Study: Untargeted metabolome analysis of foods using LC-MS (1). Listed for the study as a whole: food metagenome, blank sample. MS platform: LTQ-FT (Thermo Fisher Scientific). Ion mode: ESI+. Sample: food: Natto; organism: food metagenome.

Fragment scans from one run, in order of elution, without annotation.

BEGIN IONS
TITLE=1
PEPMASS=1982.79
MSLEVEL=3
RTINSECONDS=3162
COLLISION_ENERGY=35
1972.033 92
1970.102 88
1968.498 74
1964.056 97
1957.789 45
1945.587 62
1943.757 97
1941.926 22
1938.585 13
1937.263 57
1934.309 17
1930.653 22
1922.822 15
1916.740 61
1909.720 24
1904.520 19
1881.093 100
1873.596 13
1866.427 31
1857.117 41
1828.287 32
1813.512 15
END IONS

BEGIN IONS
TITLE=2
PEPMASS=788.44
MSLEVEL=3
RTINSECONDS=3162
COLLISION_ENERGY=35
770.810 100
760.469 39
743.170 96
723.387 39
689.658 9
673.371 29
657.327 22
645.515 20
607.605 17
604.913 15
603.347 40
602.611 29
558.114 37
510.275 19
471.633 20
447.566 12
398.246 25
233.983 12
END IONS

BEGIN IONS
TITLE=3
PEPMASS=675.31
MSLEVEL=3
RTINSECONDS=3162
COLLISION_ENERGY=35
433.451 94
430.295 100
END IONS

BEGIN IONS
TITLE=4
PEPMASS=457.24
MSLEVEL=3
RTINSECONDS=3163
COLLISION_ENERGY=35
439.703 100
317.277 32
259.293 54
195.068 32
END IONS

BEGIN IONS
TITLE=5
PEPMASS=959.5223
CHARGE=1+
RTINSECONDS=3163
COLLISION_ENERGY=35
941.466 49
914.863 100
909.480 38
886.765 35
884.732 67
854.406 35
853.099 39
851.980 34
844.373 50
828.705 36
809.402 36
773.850 44
773.224 37
769.627 29
744.984 33
743.474 34
737.412 32
730.556 56
700.244 41
697.090 62
682.528 30
677.277 27
END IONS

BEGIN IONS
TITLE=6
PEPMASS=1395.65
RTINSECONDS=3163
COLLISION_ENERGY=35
1377.594 34
1374.217 61
1346.898 54
1345.819 100
1329.796 55
1278.901 57
1274.982 22
1272.523 35
1263.668 34
1213.573 41
1146.919 96
1043.670 33
987.421 28
967.039 32
922.815 61
868.315 43
844.061 21
800.437 39
788.372 34
725.173 55
704.642 26
568.991 38
END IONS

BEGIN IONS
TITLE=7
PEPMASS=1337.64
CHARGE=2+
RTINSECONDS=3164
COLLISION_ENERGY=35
1987.088 23
1984.494 100
1983.385 5
1978.004 5
1970.964 9
1968.825 56
1964.926 11
1958.203 14
1953.067 8
1950.752 23
1945.075 6
1940.769 6
1935.015 46
1932.568 5
1930.826 5
1920.488 18
1899.767 7
1891.223 5
1871.019 19
1837.638 6
1836.895 4
1812.350 7
END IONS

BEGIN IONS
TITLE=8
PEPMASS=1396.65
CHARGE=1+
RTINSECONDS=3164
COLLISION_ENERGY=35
1380.280 75
1302.605 53
1270.907 65
1223.482 63
1216.281 100
1065.006 12
893.745 33
853.356 21
784.939 15
748.073 20
739.552 31
707.412 37
675.393 14
657.964 51
646.313 26
499.426 30
END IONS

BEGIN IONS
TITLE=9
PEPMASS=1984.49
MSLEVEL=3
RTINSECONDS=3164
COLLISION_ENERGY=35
1982.761 6
1978.481 8
1975.161 37
1973.102 5
1972.335 18
1968.852 5
1963.959 8
1960.385 20
1957.505 2
1947.779 4
1938.371 11
1935.417 21
1931.058 100
1929.713 5
1928.041 17
1917.419 31
1891.682 3
1889.747 12
1808.104 6
1777.937 3
1743.678 26
1681.338 15
END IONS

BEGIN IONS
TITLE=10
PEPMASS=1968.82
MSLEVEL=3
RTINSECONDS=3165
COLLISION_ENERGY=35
1960.418 41
1956.651 2
1948.918 100
1939.909 51
1936.826 6
1935.628 2
1933.911 2
1926.787 2
1906.260 19
1895.591 4
1894.205 9
1889.045 46
1855.895 12
1853.361 13
1849.556 8
1844.640 11
1839.617 24
1817.256 3
1816.362 6
1795.834 5
1741.615 12
1717.799 6
END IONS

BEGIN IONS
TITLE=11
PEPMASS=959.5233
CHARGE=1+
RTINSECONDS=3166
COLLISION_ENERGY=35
948.909 39
945.549 39
941.523 62
921.495 52
913.062 43
910.041 70
905.705 47
892.768 100
858.512 53
828.551 60
827.495 42
804.347 31
772.518 43
762.605 46
752.168 42
737.356 66
683.590 56
659.675 49
606.289 49
599.640 31
581.678 40
411.069 27
END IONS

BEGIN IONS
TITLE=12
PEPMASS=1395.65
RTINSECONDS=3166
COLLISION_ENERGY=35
1367.483 20
1281.481 33
1265.659 24
1253.878 100
1203.450 40
1194.634 44
1158.578 22
1142.497 20
1124.388 25
1106.711 38
1063.433 47
1040.249 23
1009.816 26
983.427 29
908.188 20
896.663 32
845.042 37
840.571 33
728.463 37
629.945 20
603.133 22
474.267 25
END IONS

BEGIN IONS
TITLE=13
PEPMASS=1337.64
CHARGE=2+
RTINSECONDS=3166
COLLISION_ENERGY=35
1999.837 39
1990.216 27
1987.922 13
1987.080 53
1986.108 56
1983.191 8
1977.873 79
1967.655 37
1966.183 32
1958.560 7
1954.304 14
1948.770 24
1932.568 100
1927.580 80
1925.370 43
1916.776 5
1891.713 7
1869.422 12
1853.654 11
1849.068 12
1848.340 44
1839.365 27
END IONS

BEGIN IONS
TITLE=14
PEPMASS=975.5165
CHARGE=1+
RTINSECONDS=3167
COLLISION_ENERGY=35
959.610 40
958.338 100
955.770 44
943.891 52
906.903 33
906.219 41
890.472 57
882.179 72
869.828 71
867.855 62
863.890 68
861.630 57
854.176 36
829.752 41
825.707 48
801.332 31
794.329 62
777.477 31
715.513 48
564.537 39
538.288 35
440.180 44
END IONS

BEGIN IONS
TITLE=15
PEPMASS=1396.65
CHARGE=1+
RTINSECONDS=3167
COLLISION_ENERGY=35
1378.841 23
1368.557 72
1360.449 40
1342.603 100
1334.781 29
1330.657 61
1303.629 29
1295.830 24
1281.937 35
1280.979 28
1188.273 41
1134.854 25
1079.438 25
942.432 59
836.147 21
812.579 19
714.674 34
686.474 23
673.808 24
617.502 19
566.484 20
499.473 21
END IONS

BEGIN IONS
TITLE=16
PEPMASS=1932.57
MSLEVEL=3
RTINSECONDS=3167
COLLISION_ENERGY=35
1930.350 16
1927.266 25
1925.025 5
1923.360 30
1918.843 27
1918.128 26
1914.874 47
1911.492 7
1907.712 100
1904.767 7
1902.565 18
1901.247 24
1895.473 12
1886.784 12
1876.614 65
1836.121 8
1821.397 11
1819.874 10
1812.681 6
1796.442 63
1761.697 41
1750.123 13
END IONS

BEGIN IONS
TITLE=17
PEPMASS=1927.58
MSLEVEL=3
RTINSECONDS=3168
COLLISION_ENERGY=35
1924.460 6
1923.815 31
1919.239 100
1913.442 5
1910.667 16
1907.541 22
1891.783 4
1886.853 5
1883.818 2
1859.529 3
1856.077 4
1844.639 10
1826.948 51
1817.210 3
1807.324 20
1765.704 2
END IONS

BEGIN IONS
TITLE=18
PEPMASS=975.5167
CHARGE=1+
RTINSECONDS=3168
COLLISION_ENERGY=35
957.515 44
951.798 100
930.429 29
913.904 30
908.222 35
862.410 55
860.724 53
845.559 31
844.668 54
843.001 54
828.552 45
789.853 31
774.554 30
707.477 44
706.870 34
674.410 37
631.228 28
600.476 47
591.502 29
581.540 79
416.864 44
345.409 28
END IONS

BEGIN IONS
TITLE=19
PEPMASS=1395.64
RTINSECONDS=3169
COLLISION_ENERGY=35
1376.663 81
1351.992 45
1346.459 31
1345.725 36
1339.259 47
1321.335 49
1320.518 68
1290.048 90
1289.187 75
1229.539 46
1170.898 41
1167.937 100
1126.020 38
1116.721 43
1100.765 33
1041.461 43
985.422 62
905.215 40
884.208 35
793.428 41
778.610 41
748.122 59
END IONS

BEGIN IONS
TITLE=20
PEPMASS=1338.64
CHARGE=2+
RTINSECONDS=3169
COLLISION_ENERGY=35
1998.465 44
1996.515 82
1993.673 11
1988.540 44
1987.084 52
1980.739 8
1974.480 29
1968.844 100
1966.383 9
1961.997 58
1948.548 10
1946.050 9
1944.791 17
1943.095 77
1929.888 17
1925.809 7
1916.065 12
1908.284 8
1904.336 36
1890.456 45
1814.182 43
1766.309 13
END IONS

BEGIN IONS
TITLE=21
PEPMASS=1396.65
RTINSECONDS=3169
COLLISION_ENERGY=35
1378.843 31
1371.651 62
1365.816 21
1358.913 69
1343.630 39
1338.800 100
1328.106 71
1265.261 47
1243.327 39
1221.642 32
1211.326 22
1183.957 21
1168.796 29
1096.587 33
1094.063 26
984.317 38
922.270 23
908.788 30
893.376 33
888.579 56
629.492 30
482.392 24
END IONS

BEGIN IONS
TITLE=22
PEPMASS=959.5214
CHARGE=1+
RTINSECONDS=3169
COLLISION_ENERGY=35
943.361 20
942.317 100
937.908 24
935.100 26
924.318 27
919.664 22
916.505 21
915.598 26
914.512 20
909.542 23
895.510 24
878.806 21
854.674 45
846.850 28
844.984 22
829.556 55
828.376 36
811.547 18
795.284 21
778.282 24
774.392 19
716.446 19
END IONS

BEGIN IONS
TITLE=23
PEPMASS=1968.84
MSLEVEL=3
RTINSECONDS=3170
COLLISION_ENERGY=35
1966.245 3
1963.569 100
1960.877 16
1959.857 74
1957.709 18
1954.168 23
1951.770 15
1950.967 12
1949.453 4
1948.836 4
1941.771 47
1919.412 62
1916.348 39
1910.874 4
1907.137 5
1901.119 4
1887.075 37
1809.506 4
1775.555 10
1764.044 49
1722.033 3
1710.950 4
END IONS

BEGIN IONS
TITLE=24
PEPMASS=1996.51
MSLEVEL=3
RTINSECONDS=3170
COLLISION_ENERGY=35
1989.334 28
1988.503 13
1987.024 12
1982.665 33
1979.238 8
1973.240 14
1971.310 57
1968.943 13
1966.969 7
1965.198 8
1963.286 13
1962.592 100
1960.018 32
1943.397 11
1931.985 12
1926.001 9
1916.105 13
1912.169 14
1908.601 17
1874.752 28
1863.972 11
1853.444 21
END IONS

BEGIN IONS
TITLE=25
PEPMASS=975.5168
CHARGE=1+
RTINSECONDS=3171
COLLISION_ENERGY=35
957.414 72
955.441 21
939.352 27
921.370 28
909.621 32
858.220 22
844.284 33
829.536 32
828.527 39
810.225 48
792.379 30
739.251 29
715.541 18
659.979 22
650.829 19
633.016 30
615.434 100
597.522 32
579.473 17
457.160 32
439.329 36
427.506 15
END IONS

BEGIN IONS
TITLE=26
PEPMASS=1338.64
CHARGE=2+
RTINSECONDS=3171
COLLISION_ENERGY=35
1999.833 89
1997.929 18
1984.735 31
1983.438 75
1982.099 39
1981.356 10
1975.427 19
1972.691 14
1970.387 53
1964.140 19
1951.234 11
1947.236 15
1939.188 9
1932.387 22
1922.367 60
1921.689 7
1919.916 100
1889.713 7
1887.935 20
1875.685 88
1872.630 7
1796.482 55
END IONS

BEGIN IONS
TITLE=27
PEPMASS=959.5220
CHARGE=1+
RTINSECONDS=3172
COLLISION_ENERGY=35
935.048 36
917.494 51
916.770 38
910.285 36
909.676 100
904.947 33
903.891 32
873.151 63
855.703 72
845.471 40
801.561 28
798.982 61
786.458 44
766.036 93
755.948 58
750.308 27
716.556 49
687.444 27
677.403 93
593.754 36
553.218 47
453.935 29
END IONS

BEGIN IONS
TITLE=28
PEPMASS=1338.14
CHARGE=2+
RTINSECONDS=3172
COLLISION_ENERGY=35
1996.741 5
1995.434 18
1991.820 15
1990.149 100
1988.343 5
1982.524 8
1976.662 25
1975.089 5
1962.322 6
1959.138 17
1955.692 9
1954.877 8
1951.472 7
1942.698 16
1923.954 56
1911.198 10
1904.861 12
1890.731 19
1889.387 8
1880.679 21
1861.138 7
1842.969 13
END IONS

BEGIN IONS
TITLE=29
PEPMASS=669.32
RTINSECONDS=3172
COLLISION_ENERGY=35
651.479 15
650.377 6
603.906 3
552.266 18
538.410 100
537.401 14
524.468 2
510.303 9
504.149 4
503.200 13
457.325 3
439.278 28
425.317 18
411.359 4
390.201 7
326.105 4
213.145 2
END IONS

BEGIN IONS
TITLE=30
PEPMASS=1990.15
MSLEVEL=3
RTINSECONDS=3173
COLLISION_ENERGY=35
1983.612 2
1977.632 9
1973.607 5
1963.518 3
1960.404 100
1957.545 3
1952.298 14
1947.203 4
1938.335 30
1915.819 10
1911.141 10
1903.624 3
1881.562 8
1862.848 2
1856.097 6
1840.389 2
1826.454 3
1816.965 2
1713.006 3
END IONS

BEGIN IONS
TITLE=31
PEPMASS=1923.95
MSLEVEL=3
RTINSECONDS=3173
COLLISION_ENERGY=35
1917.207 2
1908.523 19
1892.916 8
1887.714 2
1873.626 2
1868.415 100
1866.844 3
1838.275 94
1830.856 6
1827.032 8
1820.844 2
1787.049 33
1776.493 5
END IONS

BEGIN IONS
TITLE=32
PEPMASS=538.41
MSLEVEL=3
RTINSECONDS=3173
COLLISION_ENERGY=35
520.329 5
510.379 40
493.255 13
453.408 3
439.173 38
425.189 100
411.121 4
397.227 6
394.298 2
326.073 8
312.100 2
END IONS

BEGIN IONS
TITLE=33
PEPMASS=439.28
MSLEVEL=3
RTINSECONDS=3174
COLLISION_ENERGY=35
411.303 100
394.308 3
354.382 3
340.224 37
326.178 74
308.362 3
295.166 3
281.069 10
227.225 5
END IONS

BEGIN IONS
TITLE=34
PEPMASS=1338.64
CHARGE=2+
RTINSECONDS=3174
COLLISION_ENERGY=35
1997.812 17
1996.014 30
1991.523 100
1990.277 9
1982.093 7
1978.234 42
1977.593 10
1975.099 20
1971.615 7
1968.741 2
1951.893 3
1940.659 3
1939.621 22
1932.454 11
1924.786 3
1923.090 3
1921.014 9
1907.333 3
1890.763 28
1443.052 2
1206.605 2
END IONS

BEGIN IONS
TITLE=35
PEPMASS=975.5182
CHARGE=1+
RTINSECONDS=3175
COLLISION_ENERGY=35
963.342 37
958.538 31
943.491 47
939.593 49
934.428 100
931.729 47
929.465 31
912.642 65
889.743 44
887.766 43
868.244 52
862.594 38
861.677 89
853.270 45
792.279 30
721.407 53
716.509 64
715.502 62
687.706 49
661.410 37
616.309 34
518.400 33
END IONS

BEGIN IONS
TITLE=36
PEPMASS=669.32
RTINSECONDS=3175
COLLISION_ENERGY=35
651.406 15
650.326 3
552.381 19
538.370 100
537.345 5
510.411 7
503.207 4
493.318 2
457.251 2
439.265 20
425.289 16
411.377 4
390.147 4
326.091 6
END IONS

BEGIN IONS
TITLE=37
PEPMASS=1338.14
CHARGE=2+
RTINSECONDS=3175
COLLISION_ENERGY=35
1999.948 5
1999.334 4
1996.484 3
1995.740 3
1994.956 3
1992.067 52
1991.088 11
1990.202 100
1987.675 5
1982.370 4
1977.966 75
1975.488 17
1972.588 59
1969.502 3
1967.906 4
1966.849 11
1959.049 13
1952.930 4
1939.255 16
1910.295 5
1878.674 8
1319.508 5
END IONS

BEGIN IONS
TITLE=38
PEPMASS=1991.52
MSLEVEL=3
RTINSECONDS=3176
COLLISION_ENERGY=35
1984.703 8
1982.183 6
1981.229 88
1974.917 100
1969.872 5
1968.425 9
1967.293 6
1963.108 87
1951.184 25
1950.118 33
1934.951 13
1927.718 7
1926.659 28
1916.516 7
1911.781 12
1911.049 5
1900.453 5
1891.492 19
1865.367 9
1861.271 31
1814.705 8
1749.210 7
END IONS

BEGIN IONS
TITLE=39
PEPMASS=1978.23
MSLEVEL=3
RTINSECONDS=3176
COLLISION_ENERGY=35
1969.113 5
1967.519 6
1962.517 38
1959.075 24
1956.369 9
1953.800 9
1951.098 49
1949.792 100
1947.970 2
1946.888 6
1946.177 13
1940.930 12
1940.300 5
1939.606 3
1925.215 6
1923.323 9
1914.448 3
1899.366 3
1898.494 5
1893.949 7
1893.153 4
1751.356 3
END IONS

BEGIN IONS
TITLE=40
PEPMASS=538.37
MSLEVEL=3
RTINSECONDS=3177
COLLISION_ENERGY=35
520.351 3
510.329 58
493.241 18
453.301 6
439.290 59
435.059 3
425.229 100
411.216 5
397.077 6
387.927 3
326.235 6
312.096 3
END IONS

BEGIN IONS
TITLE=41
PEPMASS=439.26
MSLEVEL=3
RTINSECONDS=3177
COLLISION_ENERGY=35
308.415 100
END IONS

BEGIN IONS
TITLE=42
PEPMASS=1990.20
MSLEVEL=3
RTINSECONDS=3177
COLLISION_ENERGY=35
1973.790 13
1971.239 9
1969.416 33
1968.016 22
1964.445 28
1962.781 9
1960.912 36
1956.647 7
1943.203 40
1936.418 26
1931.577 96
1925.651 21
1921.894 18
1921.028 43
1916.481 7
1903.529 57
1902.104 100
1894.867 9
1890.768 7
1873.405 33
1803.359 14
1764.444 9
END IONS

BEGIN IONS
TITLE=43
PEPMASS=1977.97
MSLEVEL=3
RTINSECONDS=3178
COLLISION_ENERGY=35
1974.440 100
1972.444 7
1969.944 15
1966.337 25
1962.954 4
1947.966 13
1947.059 3
1941.567 22
1931.534 8
1925.114 2
1920.877 2
1916.337 2
1911.135 17
1906.969 2
1899.157 2
1890.600 27
1886.071 22
1852.735 5
1850.101 2
1836.446 8
1804.065 11
END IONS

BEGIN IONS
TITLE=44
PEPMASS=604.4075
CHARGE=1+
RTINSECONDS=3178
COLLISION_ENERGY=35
586.434 42
585.828 5
558.271 7
487.217 27
473.315 100
472.507 14
459.408 7
445.245 34
439.216 94
411.406 24
392.228 6
378.235 12
374.303 12
360.296 18
340.120 16
326.146 35
295.113 6
279.101 6
261.176 10
247.087 7
227.080 14
213.124 9
END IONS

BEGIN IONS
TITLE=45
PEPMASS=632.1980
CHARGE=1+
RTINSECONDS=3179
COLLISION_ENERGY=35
614.243 43
613.605 11
599.584 2
596.165 29
578.196 3
500.083 4
415.136 3
397.138 2
379.240 12
362.275 27
344.031 24
337.193 3
326.122 40
313.167 15
308.081 5
302.332 3
298.132 3
271.067 100
256.200 4
255.212 3
218.121 11
200.067 24
END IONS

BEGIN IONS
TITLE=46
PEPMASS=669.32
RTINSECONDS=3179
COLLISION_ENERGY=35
651.430 28
650.486 6
552.261 22
547.140 2
538.283 100
537.244 8
524.457 3
510.296 6
509.384 4
503.250 5
493.334 3
457.046 3
439.333 22
425.375 20
424.488 3
411.310 5
397.316 3
390.163 2
340.256 2
326.110 5
END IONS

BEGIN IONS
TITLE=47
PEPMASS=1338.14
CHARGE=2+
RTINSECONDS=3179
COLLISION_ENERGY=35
1995.477 9
1991.735 12
1988.272 5
1986.453 85
1984.854 26
1981.643 25
1980.950 6
1979.974 9
1970.457 8
1965.768 67
1963.383 12
1959.745 20
1948.550 9
1947.734 11
1940.015 100
1936.931 45
1935.863 6
1897.971 5
1860.652 16
1808.656 5
1769.810 5
1319.651 5
END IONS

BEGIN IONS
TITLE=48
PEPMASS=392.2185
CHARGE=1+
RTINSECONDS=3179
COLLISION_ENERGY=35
374.261 40
275.128 23
257.053 100
247.185 2
229.099 9
218.188 4
190.066 12
END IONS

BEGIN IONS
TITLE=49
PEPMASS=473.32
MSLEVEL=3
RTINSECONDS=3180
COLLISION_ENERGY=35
445.301 100
428.312 4
374.194 30
360.066 47
329.165 3
326.194 7
261.167 3
END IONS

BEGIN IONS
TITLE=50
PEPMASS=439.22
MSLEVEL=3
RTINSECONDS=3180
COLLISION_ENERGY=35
411.244 100
394.192 3
340.125 22
326.203 69
213.160 4
END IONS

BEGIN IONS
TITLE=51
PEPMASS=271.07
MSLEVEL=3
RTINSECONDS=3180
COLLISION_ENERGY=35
253.251 28
243.191 46
225.136 18
215.174 42
187.021 17
184.954 3
153.064 100
151.065 6
149.007 22
144.983 20
END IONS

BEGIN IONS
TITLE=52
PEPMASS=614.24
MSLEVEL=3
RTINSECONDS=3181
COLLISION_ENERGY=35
596.192 58
586.193 64
578.044 53
568.157 22
558.603 25
550.565 58
536.045 18
501.073 56
497.326 44
473.633 14
466.882 22
415.203 100
397.288 71
391.442 22
379.211 22
361.254 27
316.109 13
243.321 17
END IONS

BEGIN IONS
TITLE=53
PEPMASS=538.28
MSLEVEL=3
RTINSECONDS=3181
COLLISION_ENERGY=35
520.527 3
510.457 43
493.446 14
467.327 3
453.495 3
439.316 33
425.371 100
424.764 16
411.179 6
397.219 11
380.292 2
326.258 6
312.278 5
227.234 2
END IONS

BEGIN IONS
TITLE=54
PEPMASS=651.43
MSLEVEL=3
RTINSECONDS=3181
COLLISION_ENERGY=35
624.014 4
623.298 17
619.303 12
607.379 14
606.265 39
591.182 5
552.442 67
538.423 100
536.808 6
524.217 5
520.584 4
510.322 11
492.223 5
439.053 5
430.512 2
425.473 12
397.384 3
380.284 3
328.108 12
END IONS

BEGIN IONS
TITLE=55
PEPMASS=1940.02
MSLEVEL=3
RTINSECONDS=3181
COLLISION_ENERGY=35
1937.226 87
1936.392 37
1933.361 59
1930.823 28
1924.738 56
1923.010 100
1909.236 42
1903.874 15
1892.940 96
1890.891 35
1871.071 16
1855.617 27
1849.097 41
1840.907 73
1818.181 14
1785.087 17
1737.947 61
1718.167 43
1709.097 21
1691.475 19
1055.843 16
860.195 18
END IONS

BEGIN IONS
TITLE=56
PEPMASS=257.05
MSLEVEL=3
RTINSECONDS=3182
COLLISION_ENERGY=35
229.021 100
213.189 6
201.171 10
166.116 5
END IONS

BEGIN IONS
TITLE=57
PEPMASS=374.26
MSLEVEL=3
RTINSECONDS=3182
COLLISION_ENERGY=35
356.270 3
275.184 3
257.152 100
229.081 4
END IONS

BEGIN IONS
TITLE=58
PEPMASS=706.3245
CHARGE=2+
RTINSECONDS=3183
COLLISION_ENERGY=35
939.512 13
795.262 22
688.374 61
687.368 53
684.505 15
671.453 16
660.566 18
641.039 13
638.174 24
634.579 18
588.308 18
575.280 92
574.306 100
559.457 14
556.408 32
541.350 14
540.334 40
522.306 42
461.260 15
449.382 39
444.201 88
399.184 33
END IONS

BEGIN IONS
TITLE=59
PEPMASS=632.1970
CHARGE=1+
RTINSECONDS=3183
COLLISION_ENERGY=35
614.291 43
613.341 9
596.141 36
578.286 6
515.250 4
500.228 4
415.131 5
379.122 14
370.128 3
362.172 38
361.138 5
344.055 20
326.155 39
316.202 4
313.134 27
308.103 3
298.132 3
271.044 100
256.226 7
255.138 10
217.958 11
200.047 30
END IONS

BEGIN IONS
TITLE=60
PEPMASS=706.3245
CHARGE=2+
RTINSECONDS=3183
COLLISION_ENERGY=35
956.133 9
945.486 7
937.199 8
886.626 7
839.420 7
795.161 10
689.209 13
688.290 63
660.162 8
641.093 12
595.251 7
594.437 9
575.150 100
557.347 8
546.910 6
541.317 20
526.206 6
523.099 6
462.391 9
449.174 28
444.254 54
399.262 14
END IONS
